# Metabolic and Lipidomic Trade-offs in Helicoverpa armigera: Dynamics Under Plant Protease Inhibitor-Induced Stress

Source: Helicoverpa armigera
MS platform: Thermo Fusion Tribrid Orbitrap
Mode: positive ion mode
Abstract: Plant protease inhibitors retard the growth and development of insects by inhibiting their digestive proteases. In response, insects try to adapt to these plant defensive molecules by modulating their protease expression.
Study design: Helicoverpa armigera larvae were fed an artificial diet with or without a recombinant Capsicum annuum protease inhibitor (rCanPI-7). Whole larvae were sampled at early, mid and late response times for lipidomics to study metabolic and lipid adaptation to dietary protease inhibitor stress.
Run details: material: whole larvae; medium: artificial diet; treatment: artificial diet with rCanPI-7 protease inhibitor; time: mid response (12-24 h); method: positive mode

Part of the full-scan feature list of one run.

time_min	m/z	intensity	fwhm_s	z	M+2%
9.60	976.739	2.3e5	15	1	24
9.60	614.568	2.1e5	15	-	-
9.60	676.547	2.1e5	13	-	-
9.60	669.445	1.9e5	17	1	-
9.60	767.479	1.8e5	13	1	-
9.60	981.695	1.1e5	17	1	-
9.60	291.194	7.0e4	71	-	-
9.60	467.800	6.8e4	41	-	-
9.60	429.086	5.0e4	9	-	-
9.63	471.380	1.2e6	11	1	-
9.63	506.417	1.1e6	9	-	-
9.63	784.508	1.1e6	17	1	-
9.63	762.524	9.4e5	17	1	16
9.63	482.490	6.1e5	11	1	-
9.63	573.446	5.6e5	24	-	-
9.63	540.459	4.9e5	22	-	-
9.63	614.482	4.3e5	17	-	-
9.63	750.500	4.2e5	11	1	-
9.63	523.433	3.8e5	19	1	-
9.63	707.490	3.8e5	9	-	-
9.63	545.414	3.7e5	21	1	-
9.63	412.412	3.7e5	11	-	-
9.63	405.272	3.4e5	11	1	-
9.63	511.374	3.3e5	6	-	-
9.63	464.140	3.1e5	187	1	-
9.63	745.497	3.1e5	13	1	-
9.63	533.428	3.0e5	9	-	-
9.63	534.448	3.0e5	7	-	-
9.63	573.484	2.9e5	13	1	-
9.63	333.298	2.8e5	15	-	-
9.63	818.586	2.8e5	11	1	-
9.63	623.540	2.3e5	19	-	-
9.63	577.363	2.3e5	11	-	-
9.63	605.472	2.3e5	26	-	-
9.63	815.549	2.2e5	17	-	-
9.63	533.453	2.1e5	22	-	-
9.63	621.443	2.1e5	24	-	-
9.63	615.435	2.1e5	19	-	-
9.63	709.569	2.1e5	26	1	-
9.63	547.430	2.0e5	15	-	-
